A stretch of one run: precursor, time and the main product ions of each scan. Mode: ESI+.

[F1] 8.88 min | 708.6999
strong (>30%): 708.6935
medium (5-30%): 59.0629 409.3306 411.3453 435.3467 575.5022 632.6333
weak (<5%): 263.2372 264.2680 437.3632 603.5344 614.6230 650.6424 706.4480

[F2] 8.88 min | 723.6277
strong (>30%): 632.6353 650.6422 663.4566
medium (5-30%): 59.0622 74.0980 264.2671 495.2650 551.3322 607.3867 607.4183 608.5711 614.6066 706.5032
weak (<5%): 551.3577

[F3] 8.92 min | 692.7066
strong (>30%): 413.2693 414.2706 692.6984
medium (5-30%): 59.0620 301.1386 302.1436
weak (<5%): 307.2678 632.6411 634.6425 634.6531 657.6516 674.6163 674.6498 675.6754

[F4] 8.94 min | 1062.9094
strong (>30%): 672.6268 1062.8969
medium (5-30%): 413.2673 1045.8453
weak (<5%): 310.3125

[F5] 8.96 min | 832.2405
strong (>30%): 832.2415
medium (5-30%): 281.0512 355.0703
weak (<5%): 221.0845 266.9993 341.0176 400.9819 415.0374 429.0897 503.1067 577.1281 649.5135 773.5008 815.2164

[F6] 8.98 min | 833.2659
strong (>30%): 281.0515 355.0692 356.0710
medium (5-30%): 221.0854 282.0517 341.0196 415.0324 416.0397 429.0876 430.0901 504.1070 578.1271 650.5191 774.5298

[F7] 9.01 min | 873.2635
strong (>30%): 873.2663
medium (5-30%): 184.0734 786.6020
weak (<5%): 59.0627 185.0737 575.5050 576.5270 599.4934 687.6503 813.4443 813.5609 813.6315 815.7081 856.7281

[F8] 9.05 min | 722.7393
strong (>30%): 59.0625
medium (5-30%): 423.3452 425.3554 449.3568 463.3671 561.4944 575.4943 589.5131 607.3920 607.5724 646.6342 646.6620 664.6597 705.5112

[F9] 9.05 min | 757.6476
strong (>30%): 757.6432
medium (5-30%): 184.0727 460.3496 675.6367
weak (<5%): 59.0625 367.2516 497.4476 576.4963 576.5532 675.6656 675.6760 699.4767 699.6131 739.7235

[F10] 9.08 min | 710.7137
strong (>30%): 710.7194
medium (5-30%): 88.1125 411.3447 437.3603 439.3718 465.3972 467.4138 493.4215 521.4541 549.4896
weak (<5%): 59.0624 493.4510 652.6752 674.6249

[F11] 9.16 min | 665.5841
strong (>30%): 647.6522 665.5878
medium (5-30%): 264.2692 265.2730 369.3511 370.3527 496.2613 497.2757 553.3357 609.3998 629.6340 630.5414
weak (<5%): 440.2259 552.3431

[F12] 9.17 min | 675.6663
strong (>30%): 640.6281
medium (5-30%): 360.3525 675.6658
weak (<5%): 658.6396

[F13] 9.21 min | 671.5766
strong (>30%): 369.3541 671.5798
medium (5-30%): 393.2967 636.5941
weak (<5%): 135.1125 147.1150 161.1308 217.1947 247.2377 285.2363 287.2638 303.2289 342.3007 367.3372

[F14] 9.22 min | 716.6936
strong (>30%): 716.6947
medium (5-30%): 59.0626
weak (<5%): 575.5090 698.6755 714.4016 714.4322

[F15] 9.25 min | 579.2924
strong (>30%): 301.1416
medium (5-30%): 579.2900

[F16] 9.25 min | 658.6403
strong (>30%): 640.6299 658.6474
medium (5-30%): 360.3534
weak (<5%): 369.3507

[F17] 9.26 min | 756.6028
strong (>30%): 756.6099
medium (5-30%): 337.2428 696.5899
weak (<5%): 184.0738 397.2993 416.3095 633.5521 636.5415 739.6836 741.6096

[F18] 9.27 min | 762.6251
strong (>30%): 463.3780 465.3941 491.4110 573.4902 601.5186 680.6205
medium (5-30%): 489.3930 517.4288 519.4402 545.4583 547.4717 575.5060 579.5236 745.6373

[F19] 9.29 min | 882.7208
strong (>30%): 882.7303
medium (5-30%): 571.4722 573.4878 623.5057 625.5173 865.6991
weak (<5%): 337.2715 339.2914 547.4733 561.4531 575.5060 597.4878 599.5044 600.5139

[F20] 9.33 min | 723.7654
strong (>30%): 663.4512 723.7682
medium (5-30%): 59.0621 88.1120 495.2747 551.3271 607.3922 608.5743 688.6398 706.4954 721.1904
weak (<5%): 607.4339 656.6447 705.7058

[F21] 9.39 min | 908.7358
strong (>30%): 908.7407
medium (5-30%): 597.4877 599.5033 623.5029 891.7067
weak (<5%): 311.2603 337.2731 587.4678 601.5220 613.4835 621.4907 625.5227 649.5234 873.6957

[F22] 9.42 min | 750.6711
strong (>30%): 750.6638
medium (5-30%): 88.1128 477.3954 479.4121 549.4871
weak (<5%): 451.3778 453.3961 493.4231 505.4320 507.4446 521.4561 575.5064 577.5201 591.5416

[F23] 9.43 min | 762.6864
strong (>30%): 463.3785 465.3935 489.3929 549.4866 575.5062 577.5176 603.5355
medium (5-30%): 184.0722 491.4097 495.4363 517.4301 521.4498 551.5078 744.7191

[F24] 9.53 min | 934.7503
strong (>30%): 934.7576
medium (5-30%): 623.5024 625.5171 917.7217
weak (<5%): 88.1134 337.2700 339.2874 613.4862 615.4890 615.5136 621.4918 647.5094 857.7178 899.7108

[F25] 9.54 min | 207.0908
strong (>30%): 121.9859 124.0876 151.0314 165.9720
medium (5-30%): 80.9476 88.1101 120.0327 122.0342 124.9345 124.9398 150.0340 164.9528 165.9565 165.9635

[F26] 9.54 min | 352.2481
strong (>30%): 74.0974 352.2499
weak (<5%): 279.1876

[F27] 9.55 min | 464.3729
strong (>30%): 74.0978 464.3720
medium (5-30%): 447.1265
weak (<5%): 88.1126 171.1432 223.0692 327.0456 341.0544 341.0654 343.0081 382.4073 429.0922

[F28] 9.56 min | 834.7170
strong (>30%): 575.5034 577.5186 834.7213
medium (5-30%): 523.4720 549.4870 603.5364 817.6909
weak (<5%): 88.1128 313.2735 521.4560 535.4370 537.4581 547.4766 561.4507

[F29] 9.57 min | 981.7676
strong (>30%): 221.0826 281.0512 341.0188 355.0736 356.0723 429.0882 430.0902 431.0939 503.1045 504.1084 505.1077 899.7683 921.7007
medium (5-30%): 357.0645

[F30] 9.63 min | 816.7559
strong (>30%): 519.4398 521.4557 545.4561 573.4870 599.5023 799.6812
medium (5-30%): 517.4253 543.4384 547.4712 571.4724 575.5012 601.5178 781.6693
weak (<5%): 261.2211

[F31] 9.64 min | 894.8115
strong (>30%): 577.5194 596.4731 597.4793 598.4915 599.4963 877.7188
medium (5-30%): 575.5029 579.5329 595.4714 600.5012 601.5090 603.5306 605.5463 859.7745

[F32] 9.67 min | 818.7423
strong (>30%): 519.4339 520.4437 521.4504 522.4598 523.4633 545.4482 546.4582 547.4631 572.4760 573.4796 575.4933 600.5082 601.5094 801.6887

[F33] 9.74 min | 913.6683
strong (>30%): 601.5189 602.5225 896.7433
medium (5-30%): 604.5350 614.4847
weak (<5%): 88.1125 599.5040 600.5082 603.5319 613.4825 615.5023 616.5020 878.7288

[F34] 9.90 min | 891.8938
strong (>30%): 578.5215 579.5246 580.5287 874.7505
medium (5-30%): 574.4964 575.5082 576.5065 577.5151 603.5212 604.5374 605.5404 617.5153 823.6793 874.7977

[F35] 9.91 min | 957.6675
strong (>30%): 875.7136 899.7100 957.6761
weak (<5%): 595.4763 611.5018 612.5070 623.5069 625.5181 636.5195 850.7012 913.7066 939.8481 940.7934 954.6030

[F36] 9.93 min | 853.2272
strong (>30%): 548.7655 612.8740 853.2281
medium (5-30%): 261.2246 543.4808 549.7651 549.7910 550.7738 571.4775 573.4777 599.4973 599.5148 613.9081 835.7174

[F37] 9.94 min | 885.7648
strong (>30%): 885.7580
medium (5-30%): 59.0629
weak (<5%): 573.4822 588.5029 599.4968 601.5140 868.7297 868.7566 882.9323

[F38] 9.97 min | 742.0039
strong (>30%): 742.0082
medium (5-30%): 577.8485 659.9286
weak (<5%): 576.8510

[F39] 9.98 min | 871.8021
strong (>30%): 572.4766 573.4872 574.4903 575.5027 576.5061 597.4881 598.4916 599.5040 600.5060 854.7316
medium (5-30%): 261.2217 571.4733 602.5235 836.7238

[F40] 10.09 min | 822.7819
strong (>30%): 522.4601 523.4658 524.4749 525.4777 548.4749 549.4789 550.4906 551.4934 576.5062 577.5098
medium (5-30%): 521.4548 547.4714 575.5024 579.5251

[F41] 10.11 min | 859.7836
strong (>30%): 559.4698 560.4747 561.4869 562.4926 563.5022 564.5075 574.4914 586.4906 599.5027 600.5085 601.5210 602.5234 842.7318
medium (5-30%): 585.4836

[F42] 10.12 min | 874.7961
strong (>30%): 574.4914 575.4969 576.5063 577.5095 601.5151 602.5226 603.5258 857.7520
medium (5-30%): 573.4875 599.5023 600.5063 839.7411
weak (<5%): 263.2362 871.9844

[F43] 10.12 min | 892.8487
strong (>30%): 88.1129 575.5031 577.5200 578.5200 579.5273
medium (5-30%): 89.1161 576.5035 581.5406 604.5362 605.5388 619.5327 827.6613 857.7101 875.7595

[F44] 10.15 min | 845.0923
strong (>30%): 545.4454 547.4586 547.4767 549.4811 571.4709 573.4919 577.5219 599.4940 605.5490 827.7103
medium (5-30%): 575.4904 575.5146 599.5233 601.5178

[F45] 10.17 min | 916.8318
strong (>30%): 916.8239
medium (5-30%): 88.1121 603.5336 605.5504 899.7704
weak (<5%): 59.0626 264.2682 577.5101 601.5208 612.6044 615.4945 617.5149 636.6282 856.7486

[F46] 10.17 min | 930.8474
strong (>30%): 930.8384
medium (5-30%): 102.1276
weak (<5%): 74.0975 88.1111 575.5092 599.4961 601.5231 623.5058 625.5184 648.6265 649.5104 865.5880 912.8391 913.7311

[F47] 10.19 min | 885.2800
strong (>30%): 563.5038 564.5069 580.8270 866.8325 867.8384 885.2892
medium (5-30%): 264.2686 581.8324 589.5170 597.4858 612.8834 867.7434 868.7444 877.7261

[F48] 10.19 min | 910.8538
strong (>30%): 589.5193 892.8474 893.7604
medium (5-30%): 264.2681 563.5019 587.5031 601.5164 611.4996 612.6074 613.5160 623.5066 625.5164 637.5197 651.5385

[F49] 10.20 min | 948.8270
strong (>30%): 601.5206 625.5209 627.5355 649.5200 651.5356 675.5365 931.7762
medium (5-30%): 313.2556 339.2877 575.5032 599.5042 623.5047 629.5497 653.5500

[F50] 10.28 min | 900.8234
strong (>30%): 577.5141 578.5214 579.5251 600.5065 601.5124 602.5221 603.5278 604.5374 605.5414 626.5215 627.5261 883.7660
medium (5-30%): 576.5059 599.4990

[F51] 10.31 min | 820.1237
strong (>30%): 575.4921 802.8181
medium (5-30%): 369.3515 520.5555 521.4688 521.4930 523.4884 547.4598 547.4829 549.4893 549.5142 575.5081 578.5095 802.7674

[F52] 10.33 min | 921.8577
strong (>30%): 921.8508
medium (5-30%): 88.1132
weak (<5%): 89.1161 550.5009 576.5195 577.5195 604.5285 615.9020 616.8984 853.7388 879.7191 892.7632 904.8467 904.8778

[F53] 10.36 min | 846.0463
strong (>30%): 547.4652 575.5061 758.5550 828.8089
medium (5-30%): 549.4902 552.4878 573.4879 576.5068 600.5067 603.5361 828.8242 829.7559

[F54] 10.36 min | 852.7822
strong (>30%): 852.7842
medium (5-30%): 551.4935 552.5005 553.5033 554.5145 576.5070 577.5076 578.5127 579.5145
weak (<5%): 550.4943 555.5172 580.5106 580.5401 581.5302

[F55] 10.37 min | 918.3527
strong (>30%): 613.8896 918.3500
medium (5-30%): 612.8842 614.8970
weak (<5%): 611.9084 615.8969 915.4095

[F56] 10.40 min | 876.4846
strong (>30%): 575.5029 576.5061 577.5113 578.5209 579.5244 601.5187 602.5219 603.5250
medium (5-30%): 604.5377 605.5404 858.7628 859.7654
weak (<5%): 263.2362 841.7557

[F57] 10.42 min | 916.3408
strong (>30%): 611.8776 612.8842 613.8900 916.3375
medium (5-30%): 610.8715
weak (<5%): 614.8920 913.4135

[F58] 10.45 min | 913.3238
strong (>30%): 913.3212
medium (5-30%): 591.5325 592.5377 608.8586 609.8676 610.8708 611.8751 612.8870 894.8596 895.8636
weak (<5%): 264.2682 613.8950 625.5195 896.7894

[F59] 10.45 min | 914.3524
strong (>30%): 609.8652 610.8722 611.8779 612.8812
medium (5-30%): 591.5311 592.5350 601.5186 608.8569 613.8896 615.5378 617.5440 895.8664 896.8716 897.7853

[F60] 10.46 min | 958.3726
strong (>30%): 88.1133 958.3795
medium (5-30%): 59.0622 102.1285
weak (<5%): 577.5186 676.5346

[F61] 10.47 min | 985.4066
strong (>30%): 102.1280 985.4164
medium (5-30%): 88.1136 103.1283 601.5098 867.7277 927.7458
weak (<5%): 60.0835 103.0853 114.0965 430.0883 589.5196 602.5410 627.5602

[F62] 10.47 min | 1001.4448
strong (>30%): 1001.4351
medium (5-30%): 102.1301 119.0280 895.8784 919.7562 941.7183
weak (<5%): 88.1113 102.0925 102.1245 116.1439 118.0807 577.5287

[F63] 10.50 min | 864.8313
strong (>30%): 563.5002 564.5026 565.5099 566.5212 567.5257 576.5055 577.5123 578.5228 579.5259 590.5206 591.5267
medium (5-30%): 589.5181 604.5387 605.5434

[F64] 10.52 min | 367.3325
strong (>30%): 88.1131 89.1164 367.3375
medium (5-30%): 159.1197 259.2477 322.3074
weak (<5%): 107.0867 145.0965 147.1159 185.1283 199.1469 215.1761 227.1808 241.1921

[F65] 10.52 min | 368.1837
strong (>30%): 88.1130 89.1161 323.3106
medium (5-30%): 90.1159 160.1209 188.1520 199.9607 202.1611 228.1860 351.2192
weak (<5%): 200.1433

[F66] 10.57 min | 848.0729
strong (>30%): 549.4735 549.4977 550.4885 551.5016 574.4927 575.4965 576.5031 577.5170 602.5130
medium (5-30%): 548.4689 548.4930 573.4897 601.5215 603.5414

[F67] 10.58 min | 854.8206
strong (>30%): 553.5080 554.5128 555.5170 579.5242 580.5300 581.5325
medium (5-30%): 551.4935 552.5053 578.5220
weak (<5%): 577.5269 608.5590 609.5826 837.7582 852.0422

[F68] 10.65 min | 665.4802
strong (>30%): 369.3527 370.3606
medium (5-30%): 370.3406 630.5069
weak (<5%): 175.1530 259.2370 287.2712 367.3426 609.4184 648.5331

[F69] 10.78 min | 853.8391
strong (>30%): 551.5032 552.5059 579.5341 580.5377
weak (<5%): 239.2357 566.5200 607.5606 608.5655

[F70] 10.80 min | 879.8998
strong (>30%): 577.5171 578.5201 579.5318 580.5350 605.5480 606.5519
medium (5-30%): 862.7942 877.0074
weak (<5%): 239.2354 265.2520 267.2680 552.5043 607.5630 608.5665

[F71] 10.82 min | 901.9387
strong (>30%): 601.5211 602.5205 604.5393
medium (5-30%): 578.5240 599.5078 600.4990 603.5351 604.6326 884.7758
weak (<5%): 628.5341 884.8082 884.8630 898.9233 901.9261

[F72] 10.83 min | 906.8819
strong (>30%): 604.5381 605.5434 606.5532 607.5576
medium (5-30%): 577.5181 603.5343 608.5692 609.5714 632.5695 633.5793 889.8151
weak (<5%): 578.5195 579.5237 903.9490

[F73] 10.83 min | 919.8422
strong (>30%): 919.8519
medium (5-30%): 604.5327 619.5662 620.5693 632.5681
weak (<5%): 591.5339 592.5379 603.5366 606.5584 617.5474 618.5536 631.5677 635.6451 909.7958

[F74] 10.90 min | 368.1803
strong (>30%): 88.1131 89.1155
medium (5-30%): 102.0950 161.1305 323.2993 323.3231
weak (<5%): 59.0558 135.1084 147.1137 160.1242 189.1698 215.1897 261.2600 271.2537

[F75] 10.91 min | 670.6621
strong (>30%): 369.3517 370.3550 371.3584
weak (<5%): 135.1156 147.1148 148.1204 149.1313 161.1319 162.1373 175.1470 176.1488 243.2084 244.2130 259.2413

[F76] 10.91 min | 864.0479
strong (>30%): 563.5411 564.5423 589.5529 590.5580 846.7925
medium (5-30%): 565.5541 566.5586 577.5183 578.5218 604.5348
weak (<5%): 562.5340 576.5081 591.5657 592.5783

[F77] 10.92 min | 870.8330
strong (>30%): 581.5387 582.5446 583.5439
medium (5-30%): 573.4842 575.5037 579.5500 580.5247 580.5492 597.4990 599.5009 853.7344 853.7678
weak (<5%): 579.5029 599.5360

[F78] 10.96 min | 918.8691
strong (>30%): 605.5513 617.5479 619.5669 645.5814
medium (5-30%): 575.5040 577.5204 589.5211 591.5323 603.5328 621.5811 631.5690 633.5745 647.5930
weak (<5%): 901.8204

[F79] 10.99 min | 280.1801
strong (>30%): 149.0229 150.0262
medium (5-30%): 121.0279 205.0855 206.0889
weak (<5%): 93.0338 122.0314

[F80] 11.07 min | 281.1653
strong (>30%): 149.0233 150.0262 151.0283
medium (5-30%): 206.0896 207.0912 281.1641
weak (<5%): 121.0285 122.0326 123.0340 205.0850

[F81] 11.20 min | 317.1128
strong (>30%): 317.1163
medium (5-30%): 256.9589 256.9729
weak (<5%): 67.0586 71.0852 80.9518 88.1130 98.9785 248.9676 258.2528 275.1639 281.1523 300.2510

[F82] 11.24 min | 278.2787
strong (>30%): 149.0227 158.0115
medium (5-30%): 98.9756 121.0288 205.0834
weak (<5%): 65.0375 89.0582 93.0331 104.9926 159.0098 218.0459 218.0659 218.1053 243.1225

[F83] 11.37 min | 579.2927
strong (>30%): 301.1409
medium (5-30%): 579.2941

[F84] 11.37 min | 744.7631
strong (>30%): 727.7337 744.7576
medium (5-30%): 184.0735 447.4909 603.5392 615.6075
weak (<5%): 125.1280 153.1664 298.2807 464.5241 489.4703 517.4859 543.5691 726.7227

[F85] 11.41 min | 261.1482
strong (>30%): 98.9757 99.9782 139.9991 160.0302 201.0681 242.9740 261.1445
medium (5-30%): 88.1124 141.0004 142.0350 158.9989 159.0291 244.1639

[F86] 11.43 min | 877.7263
strong (>30%): 577.5176 578.5205 604.5374 877.7194
medium (5-30%): 576.5040 603.5361 860.7735
weak (<5%): 575.4990 579.5261 580.5261 580.5494 621.4959

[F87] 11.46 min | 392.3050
strong (>30%): 149.0229 150.0260
medium (5-30%): 167.0338 168.0372 280.1614
weak (<5%): 57.0727 71.0866 113.1329 114.1355 121.0286 261.1478 262.1516 279.1563

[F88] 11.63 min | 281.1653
strong (>30%): 149.0235 150.0262 151.0278
medium (5-30%): 206.0893 207.0916 281.1648
weak (<5%): 121.0280 122.0313 123.0339 205.0863

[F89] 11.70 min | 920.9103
strong (>30%): 621.6188 647.6317 920.8981
medium (5-30%): 577.5185 649.6526 903.8770
weak (<5%): 549.4891 599.5132 619.6067 623.5071 647.5070 675.6710 835.6734 838.6758

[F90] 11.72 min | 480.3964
strong (>30%): 88.1124 480.3950
medium (5-30%): 89.1156 167.9927 462.2389
weak (<5%): 90.1200 223.0582 414.2591 438.1684 439.3103 445.3520 462.2667 463.3931 478.8672

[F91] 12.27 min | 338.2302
strong (>30%): 59.0624
medium (5-30%): 60.0653 60.0827 88.1124 149.0237 279.1575 321.3171
weak (<5%): 101.0611 205.0867 233.9794 256.2660 278.9343 280.0963 303.3043

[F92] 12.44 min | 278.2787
strong (>30%): 149.0226 158.0117 205.0860
medium (5-30%): 98.9751 218.0694
weak (<5%): 104.9910 121.0293 200.9651 217.9738 218.0315 243.1269 260.1700 261.1307 261.2432

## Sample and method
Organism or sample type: Homo sapiens
Clinical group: diabetic
Material: plasma
Neuropathy: present
Method: reversed-phase LC-MS positive mode QTOF
Data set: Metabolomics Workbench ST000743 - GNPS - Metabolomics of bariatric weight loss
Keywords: Metabolomics Workbench, ST000743, MS analysis
